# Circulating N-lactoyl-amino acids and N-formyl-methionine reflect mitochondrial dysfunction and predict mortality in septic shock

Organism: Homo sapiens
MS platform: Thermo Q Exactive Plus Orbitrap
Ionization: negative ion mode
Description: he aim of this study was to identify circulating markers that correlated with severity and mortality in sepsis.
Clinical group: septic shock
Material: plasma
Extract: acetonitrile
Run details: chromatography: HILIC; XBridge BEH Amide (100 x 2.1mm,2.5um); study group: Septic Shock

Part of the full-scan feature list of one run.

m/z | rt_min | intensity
294.855 | 2.82 | 1.5e5
190.036 | 2.82 | 9.8e4
234.081 | 2.82 | 7.3e4
119.068 | 2.82 | 5.8e4
254.016 | 2.84 | 1.9e5
635.028 | 2.84 | 1.5e5
86.981 | 2.84 | 1.4e5
185.040 | 2.84 | 1.1e5
249.062 | 2.84 | 1.1e5
369.080 | 2.84 | 9.0e4
380.006 | 2.84 | 6.7e4
210.088 | 2.84 | 6.0e4
236.005 | 2.84 | 5.9e4
514.066 | 2.84 | 5.9e4
374.985 | 2.84 | 5.7e4
245.231 | 2.84 | 4.7e4
101.061 | 2.86 | 1.2e6
613.046 | 2.86 | 7.5e5
169.012 | 2.86 | 3.3e5
172.022 | 2.86 | 1.5e5
196.048 | 2.86 | 1.4e5
629.020 | 2.86 | 1.4e5
492.084 | 2.86 | 1.3e5
144.111 | 2.86 | 1.1e5
591.064 | 2.86 | 1.1e5
801.068 | 2.86 | 1.1e5
650.120 | 2.86 | 9.3e4
282.046 | 2.86 | 9.2e4
219.099 | 2.86 | 8.6e4
212.981 | 2.86 | 6.1e4
151.997 | 2.86 | 5.9e4
278.052 | 2.86 | 5.6e4
481.076 | 2.86 | 5.5e4
195.054 | 2.86 | 5.3e4
374.969 | 2.86 | 5.2e4
83.025 | 2.88 | 1.1e6
133.051 | 2.88 | 6.5e5
159.077 | 2.88 | 4.2e5
290.945 | 2.88 | 7.2e4
156.013 | 2.88 | 7.1e4
346.223 | 2.88 | 6.4e4
931.063 | 2.88 | 5.8e4
235.119 | 2.88 | 4.9e4
352.068 | 2.88 | 4.8e4
200.017 | 2.90 | 4.3e5
279.036 | 2.90 | 2.2e5
317.068 | 2.90 | 1.3e5
352.987 | 2.90 | 1.1e5
261.025 | 2.90 | 8.9e4
288.049 | 2.90 | 8.2e4
309.083 | 2.90 | 7.7e4
228.945 | 2.90 | 7.5e4
496.069 | 2.90 | 6.9e4
230.064 | 2.90 | 6.9e4
157.049 | 2.90 | 5.9e4
212.129 | 2.92 | 7.6e5
391.033 | 2.92 | 3.0e5
227.054 | 2.92 | 2.1e5
117.041 | 2.92 | 1.0e5
203.027 | 2.92 | 8.0e4
309.102 | 2.92 | 5.1e4
125.025 | 2.94 | 1.9e5
509.037 | 2.94 | 1.6e5
129.013 | 2.94 | 9.0e4
218.989 | 2.94 | 7.4e4
117.043 | 2.94 | 6.5e4
424.152 | 2.94 | 6.2e4
217.089 | 2.94 | 5.4e4
392.132 | 2.94 | 5.1e4
87.001 | 2.94 | 4.8e4
133.051 | 2.96 | 7.8e5
117.014 | 2.96 | 1.0e5
539.048 | 2.96 | 5.4e4
177.051 | 2.96 | 5.3e4
580.125 | 2.96 | 5.1e4
151.061 | 2.98 | 1.2e6
128.035 | 2.98 | 7.1e5
87.012 | 2.98 | 1.9e5
142.051 | 2.98 | 1.9e5
199.059 | 2.98 | 1.4e5
228.081 | 2.98 | 8.1e4
430.137 | 2.98 | 8.0e4
324.095 | 2.98 | 7.2e4
281.089 | 2.98 | 7.0e4
117.064 | 2.98 | 6.8e4
446.134 | 2.98 | 5.8e4
87.013 | 2.98 | 5.4e4
413.057 | 2.98 | 4.9e4
284.089 | 3.00 | 9.3e5
149.047 | 3.00 | 2.7e5
341.110 | 3.00 | 2.6e5
370.077 | 3.00 | 1.0e5
459.103 | 3.00 | 1.0e5
106.041 | 3.00 | 9.1e4
303.052 | 3.00 | 8.4e4
91.040 | 3.00 | 8.0e4
152.046 | 3.00 | 7.4e4
260.054 | 3.00 | 4.9e4
369.105 | 3.00 | 4.8e4
161.046 | 3.02 | 7.1e5
